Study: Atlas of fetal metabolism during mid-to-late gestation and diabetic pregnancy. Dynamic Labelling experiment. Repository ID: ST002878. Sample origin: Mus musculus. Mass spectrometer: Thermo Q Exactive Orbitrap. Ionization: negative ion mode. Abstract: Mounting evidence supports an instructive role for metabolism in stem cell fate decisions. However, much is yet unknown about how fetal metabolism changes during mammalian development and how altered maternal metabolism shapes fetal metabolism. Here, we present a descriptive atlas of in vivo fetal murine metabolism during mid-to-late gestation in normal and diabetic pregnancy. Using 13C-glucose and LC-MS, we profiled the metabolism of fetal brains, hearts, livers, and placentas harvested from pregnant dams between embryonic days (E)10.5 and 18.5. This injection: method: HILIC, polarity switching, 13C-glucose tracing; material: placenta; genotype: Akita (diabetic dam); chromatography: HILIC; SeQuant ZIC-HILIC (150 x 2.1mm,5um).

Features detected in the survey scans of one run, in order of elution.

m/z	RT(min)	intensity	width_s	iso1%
188.980	4.92	5.7e4	15	-
338.108	4.92	5.6e4	21	-
256.019	4.92	5.3e4	24	-
103.039	4.92	4.9e4	34	-
307.083	4.92	4.1e4	15	-
343.113	4.92	3.0e4	15	-
221.153	4.92	2.4e4	70	-
166.046	4.92	2.4e4	100	-
227.102	4.92	2.0e4	31	-
145.122	4.92	1.5e4	133	-
108.028	4.97	6.9e4	16	-
246.108	4.97	6.1e4	21	-
235.120	4.97	4.9e4	200	-
161.055	4.97	4.1e4	18	-
321.991	4.97	3.6e4	12	-
337.965	4.97	3.6e4	15	-
278.001	4.97	3.1e4	12	-
262.027	4.97	2.2e4	30	-
78.965	4.97	2.1e4	142	-
228.973	4.97	1.4e4	12	-
200.172	4.97	1.2e4	40	-
119.033	5.02	7.9e4	22	-
302.053	5.02	4.8e4	16	-
166.060	5.02	3.2e4	116	-
177.039	5.02	2.2e4	31	-
376.117	5.02	1.9e4	34	-
206.948	5.02	1.7e4	20	-
126.054	5.02	1.2e4	36	-
169.122	5.02	1.0e4	24	-
96.991	5.02	9.0e3	30	-
136.039	5.08	1.4e5	23	-
244.904	5.08	1.1e5	27	-
110.060	5.08	7.8e4	17	-
178.932	5.08	5.4e4	39	-
188.938	5.08	4.9e4	30	-
448.787	5.08	4.5e4	20	-
366.842	5.08	4.2e4	17	-
310.876	5.08	3.8e4	17	-
302.034	5.08	2.9e4	54	-
162.959	5.08	2.4e4	17	-
432.814	5.08	2.3e4	13	-
228.930	5.08	2.2e4	17	-
253.905	5.08	1.7e4	20	-
187.933	5.08	1.7e4	33	-
350.868	5.08	1.6e4	13	-
176.031	5.08	1.5e4	13	-
302.043	5.08	1.5e4	35	-
328.848	5.08	1.4e4	20	-
375.842	5.08	1.3e4	17	-
287.991	5.08	1.0e4	27	-
138.054	5.08	9.7e3	13	-
154.049	5.13	1.6e5	20	-
326.850	5.13	9.6e4	30	-
382.816	5.13	7.1e4	27	-
292.165	5.13	6.7e4	23	-
464.761	5.13	5.5e4	30	-
254.033	5.13	4.8e4	19	-
269.879	5.13	4.0e4	37	-
262.877	5.13	2.8e4	30	-
391.817	5.13	1.8e4	23	-
309.871	5.13	1.7e4	23	-
92.049	5.13	1.5e4	17	-
586.699	5.13	1.5e4	23	-
409.929	5.13	1.5e4	23	-
192.005	5.13	1.3e4	13	-
327.984	5.13	1.1e4	17	-
146.081	5.19	2.0e5	23	-
163.060	5.19	1.8e5	23	-
131.045	5.19	1.2e5	17	-
169.000	5.19	6.6e4	20	-
222.097	5.19	6.1e4	27	-
241.093	5.19	3.4e4	27	-
212.022	5.19	3.3e4	13	-
145.049	5.19	2.8e4	77	-
504.754	5.19	1.9e4	23	-
132.922	5.19	1.6e4	39	-
211.038	5.19	1.5e4	14	-
290.939	5.19	1.5e4	14	-
466.759	5.19	1.4e4	23	-
343.957	5.19	1.2e4	23	-
242.077	5.25	1.4e5	20	-
270.064	5.25	9.1e4	20	-
166.016	5.25	4.4e4	45	-
229.047	5.25	2.9e4	20	-
175.060	5.25	2.6e4	27	-
325.845	5.25	2.2e4	30	-
200.053	5.25	1.9e4	23	-
455.095	5.25	1.7e4	32	-
447.783	5.25	1.3e4	17	-
260.128	5.25	1.3e4	23	-
260.878	5.30	1.8e5	37	-
342.824	5.30	1.5e5	33	-
391.569	5.30	1.4e5	23	30
139.042	5.30	1.2e5	17	-
784.146	5.30	1.1e5	23	29
138.038	5.30	9.9e4	17	-
216.027	5.30	7.5e4	17	-
202.082	5.30	4.2e4	42	-
172.036	5.30	4.0e4	17	-
265.043	5.30	3.6e4	17	-
117.067	5.30	3.1e4	14	-
255.087	5.30	3.1e4	20	-
344.821	5.30	3.0e4	30	-
183.040	5.30	2.8e4	17	-
132.029	5.30	2.5e4	20	-
135.022	5.30	2.2e4	30	-
280.033	5.30	1.7e4	14	-
341.145	5.30	1.7e4	14	-
202.118	5.30	1.5e4	17	-
126.903	5.30	1.5e4	71	-
116.077	5.30	1.5e4	45	-
522.724	5.30	1.2e4	20	-
162.066	5.30	1.1e4	33	-
398.790	5.36	8.6e4	33	-
281.017	5.36	6.0e4	20	-
138.969	5.36	3.3e4	34	-
127.038	5.36	2.7e4	55	-
482.733	5.36	2.6e4	27	-
400.788	5.36	2.5e4	23	-
520.727	5.36	2.4e4	27	-
602.673	5.36	2.2e4	23	-
425.903	5.36	1.8e4	23	-
124.050	5.36	1.5e4	42	-
463.756	5.36	1.3e4	20	-
358.798	5.41	1.8e5	27	-
414.764	5.41	9.0e4	27	-
480.735	5.41	6.7e4	30	-
496.709	5.41	5.1e4	23	-
278.851	5.41	5.1e4	27	-
258.181	5.41	4.9e4	20	-
360.796	5.41	4.9e4	27	-
536.701	5.41	3.0e4	24	-
320.842	5.41	2.8e4	37	-
341.819	5.41	2.7e4	27	-
416.762	5.41	2.5e4	24	-
125.958	5.41	2.4e4	27	-
407.790	5.41	2.3e4	27	-
618.646	5.41	2.0e4	20	-
270.847	5.41	1.7e4	27	-
423.764	5.41	1.6e4	13	-
458.754	5.41	1.5e4	17	-
287.851	5.41	1.4e4	27	-
184.928	5.41	1.2e4	20	-
604.671	5.41	1.1e4	13	-
292.826	5.47	1.7e5	23	-
222.884	5.47	1.5e5	37	-
150.040	5.47	9.3e4	20	-
103.002	5.47	7.1e4	23	-
133.013	5.47	5.5e4	26	-
163.023	5.47	5.2e4	16	-
143.045	5.47	4.8e4	20	-
277.085	5.47	4.7e4	23	-
430.737	5.47	4.0e4	20	-
376.769	5.47	3.5e4	20	-
294.825	5.47	3.3e4	20	-
286.187	5.47	2.9e4	23	-
498.707	5.47	2.6e4	20	-
512.683	5.47	2.4e4	14	-
552.675	5.47	2.2e4	17	-
357.793	5.47	2.1e4	17	-
139.032	5.47	1.6e4	13	-
338.814	5.47	1.4e4	14	-
554.670	5.47	1.3e4	17	-
98.947	5.47	1.3e4	17	-
303.965	5.47	1.2e4	27	-
131.070	5.47	1.2e4	53	-
116.078	5.47	1.1e4	34	-
128.070	5.53	2.0e5	19	-
174.039	5.53	1.6e5	19	-
258.014	5.53	9.9e4	13	-
355.933	5.53	7.3e4	13	-
214.107	5.53	6.2e4	19	-
339.959	5.53	6.0e4	13	-
124.986	5.53	4.8e4	26	-
141.979	5.53	4.1e4	13	-
114.018	5.53	3.8e4	43	-
290.087	5.53	3.7e4	23	-
233.076	5.53	3.4e4	19	-
432.730	5.53	3.0e4	26	-
586.093	5.53	2.8e4	27	-
348.085	5.53	2.3e4	20	-
116.962	5.53	1.4e4	37	-
163.038	5.58	1.7e5	13	-
273.988	5.58	1.2e5	16	-
164.037	5.58	1.1e5	13	-
256.058	5.58	9.5e4	20	-
119.049	5.58	7.1e4	13	-
350.784	5.58	4.8e4	26	-
194.067	5.58	4.3e4	16	-
160.060	5.58	4.1e4	16	-
278.844	5.58	4.0e4	20	-
269.053	5.58	3.8e4	16	-
107.049	5.58	3.3e4	30	-
177.039	5.58	3.1e4	16	-
258.055	5.58	3.0e4	26	-
334.811	5.58	2.2e4	43	-
268.104	5.58	2.0e4	19	-
187.107	5.63	1.4e5	20	-
255.995	5.63	9.8e4	13	-
245.113	5.63	6.3e4	26	-
135.043	5.63	4.6e4	45	-
260.942	5.63	3.9e4	13	-
226.038	5.63	3.8e4	50	-
342.118	5.63	3.7e4	16	-
118.950	5.63	2.7e4	20	-
152.994	5.63	2.6e4	26	-
196.899	5.63	2.4e4	20	-
225.063	5.63	1.5e4	23	-
75.007	5.69	1.5e5	16	-
168.017	5.69	1.3e5	10	-
191.055	5.69	1.0e5	13	-
189.001	5.69	9.8e4	16	-
124.014	5.69	9.2e4	10	-
208.961	5.69	8.3e4	10	-
96.921	5.69	8.3e4	13	-
172.984	5.69	8.0e4	16	-
132.866	5.69	6.4e4	26	-
197.021	5.69	6.2e4	13	-
210.981	5.69	6.1e4	23	-
156.906	5.69	5.9e4	16	-
211.082	5.69	4.6e4	16	-
166.012	5.69	4.5e4	13	-
74.960	5.69	4.4e4	16	-
232.092	5.69	3.7e4	43	-
136.890	5.69	3.7e4	13	-
417.178	5.69	2.7e4	20	-
224.011	5.69	2.1e4	13	-
158.903	5.69	2.1e4	16	-
214.865	5.69	2.0e4	13	-
208.984	5.74	2.0e5	23	-
228.992	5.74	1.7e5	13	-
96.968	5.74	1.5e5	16	-
196.063	5.74	1.3e5	13	-
149.044	5.74	1.2e5	16	-
136.921	5.74	1.1e5	19	-
212.873	5.74	1.0e5	23	-
248.053	5.74	8.7e4	16	-
246.813	5.74	8.4e4	13	-
174.877	5.74	8.4e4	16	-
98.965	5.74	7.6e4	13	-
248.810	5.74	7.3e4	13	-
230.839	5.74	6.6e4	13	-
115.947	5.74	6.0e4	13	-
239.985	5.74	5.7e4	13	-
232.836	5.74	5.1e4	13	-
173.081	5.74	2.9e4	29	-
186.112	5.74	2.6e4	142	-
132.065	5.74	2.5e4	23	-
136.050	5.74	2.1e4	133	-
136.861	5.74	1.6e4	16	-
133.050	5.74	1.6e4	65	-
187.987	5.80	2.0e5	10	-
228.847	5.80	1.7e5	19	-
312.790	5.80	1.5e5	13	-
296.816	5.80	9.5e4	23	-
230.844	5.80	8.1e4	19	-
102.018	5.80	8.0e4	99	-
189.984	5.80	6.4e4	10	-
131.045	5.80	6.0e4	20	-
366.758	5.80	5.8e4	13	-
214.870	5.80	5.2e4	19	-
272.837	5.80	4.7e4	16	-
352.783	5.80	3.4e4	26	-
434.727	5.80	2.5e4	29	-
282.998	5.85	1.9e5	13	-
214.011	5.85	1.8e5	13	-
294.990	5.85	1.4e5	17	-
320.039	5.85	1.1e5	16	-
296.987	5.85	8.8e4	13	-
191.066	5.85	8.8e4	20	-
267.074	5.85	6.1e4	10	-
298.986	5.85	5.2e4	13	-
189.015	5.85	3.2e4	13	-
245.036	5.85	2.8e4	29	-
158.125	5.85	2.2e4	139	-
115.051	5.85	2.1e4	29	-
470.223	5.85	1.8e4	20	-
117.054	5.85	1.6e4	77	-
260.878	5.90	1.7e5	19	-
496.709	5.90	1.4e5	16	-
342.824	5.90	1.2e5	19	-
200.940	5.90	1.1e5	31	-
398.790	5.90	8.2e4	16	-
222.019	5.90	7.3e4	40	-
341.819	5.90	7.1e4	22	-
480.735	5.90	6.7e4	13	-
140.938	5.90	5.7e4	31	-
203.907	5.90	4.5e4	28	-
612.638	5.90	4.1e4	13	-
144.065	5.90	4.0e4	26	-
125.958	5.90	4.0e4	18	-
198.990	5.90	3.5e4	16	-
438.769	5.90	3.2e4	13	-
231.020	5.90	3.2e4	25	-
238.896	5.90	3.1e4	13	-
94.991	5.90	3.0e4	131	-
269.879	5.90	3.0e4	16	-
138.969	5.90	2.4e4	13	-
262.876	5.90	2.4e4	13	-
96.983	5.90	2.1e4	139	-
184.928	5.90	1.8e4	13	-
512.683	5.96	1.5e5	16	-
278.850	5.96	1.5e5	25	-
360.795	5.96	1.3e5	19	-
357.793	5.96	1.1e5	22	-
432.736	5.96	9.8e4	16	-
194.907	5.96	8.5e4	28	-
474.727	5.96	8.3e4	16	-
514.681	5.96	8.2e4	13	-
416.762	5.96	7.2e4	16	-
498.707	5.96	6.5e4	13	-
236.847	5.96	5.6e4	13	-
270.847	5.96	5.0e4	28	-
218.912	5.96	5.0e4	28	-
236.872	5.96	4.5e4	18	-
296.822	5.96	4.4e4	21	-
178.932	5.96	4.3e4	31	-
458.754	5.96	4.2e4	13	-
476.725	5.96	4.0e4	13	-
359.791	5.96	3.6e4	13	-
202.082	5.96	3.3e4	13	-
401.782	5.96	3.2e4	13	-
439.738	5.96	3.1e4	13	-
287.851	5.96	3.1e4	16	-
378.767	5.96	3.0e4	18	-
174.922	5.96	2.9e4	16	-
168.080	5.96	2.7e4	43	-
134.968	5.96	2.5e4	23	-
166.060	5.96	2.3e4	16	-
94.976	5.96	2.3e4	133	-
343.817	5.96	1.6e4	13	-
211.047	6.01	1.7e5	16	-
219.881	6.01	6.0e4	28	-
258.027	6.01	4.7e4	13	-
112.986	6.01	4.2e4	16	-
193.070	6.01	4.1e4	16	-
266.009	6.01	3.7e4	25	-
138.018	6.01	3.5e4	151	-
141.065	6.06	1.3e5	18	-
256.112	6.06	7.0e4	12	-
498.784	6.06	6.7e4	15	-
209.029	6.06	5.6e4	15	-
259.103	6.06	4.4e4	9	-
218.077	6.06	3.8e4	12	-
179.928	6.06	3.0e4	22	-
206.029	6.06	2.9e4	18	-
303.965	6.06	2.8e4	28	-
240.972	6.11	1.8e5	21	-
250.092	6.11	1.8e5	15	-
432.813	6.11	1.6e5	18	-
286.123	6.11	1.5e5	15	-
438.847	6.11	1.2e5	21	-
476.802	6.11	1.1e5	18	-
416.839	6.11	1.1e5	18	-
303.902	6.11	1.0e5	18	-
330.059	6.11	9.4e4	12	-
514.758	6.11	8.9e4	18	-
287.928	6.11	8.7e4	18	-
123.005	6.11	7.9e4	17	-
132.055	6.11	7.1e4	63	-
161.055	6.11	6.8e4	15	-
362.871	6.11	6.7e4	15	-
302.933	6.11	6.4e4	17	-
344.899	6.11	6.3e4	18	-
162.067	6.11	5.7e4	15	-
318.059	6.11	5.3e4	32	-
332.857	6.11	4.7e4	15	-
434.811	6.11	4.7e4	18	-
516.756	6.11	4.7e4	15	-
341.857	6.11	4.4e4	15	-
322.917	6.11	4.1e4	12	-
116.954	6.11	3.9e4	24	-
538.802	6.11	3.8e4	12	-
414.802	6.11	3.7e4	12	-
316.883	6.11	3.4e4	12	-
280.926	6.11	3.2e4	12	-
440.845	6.11	3.2e4	12	-
362.948	6.16	1.9e5	15	-
165.989	6.16	1.8e5	17	-
507.157	6.16	1.6e5	12	-
222.961	6.16	1.6e5	17	-
203.102	6.16	1.5e5	17	-
181.047	6.16	1.4e5	12	-
206.102	6.16	1.4e5	17	-
285.535	6.16	1.4e5	12	-
112.999	6.16	1.4e5	17	-
100.039	6.16	1.3e5	14	-
97.025	6.16	1.3e5	17	-
204.086	6.16	1.3e5	17	-
185.005	6.16	1.3e5	17	-
610.033	6.16	1.2e5	12	-
423.233	6.16	1.1e5	12	-
153.031	6.16	1.0e5	12	-
330.079	6.16	1.0e5	12	-
281.003	6.16	9.7e4	12	-
231.097	6.16	9.4e4	17	-
380.920	6.16	9.3e4	15	-
226.995	6.16	9.2e4	12	-
258.944	6.16	8.6e4	17	-
440.922	6.16	8.6e4	15	-
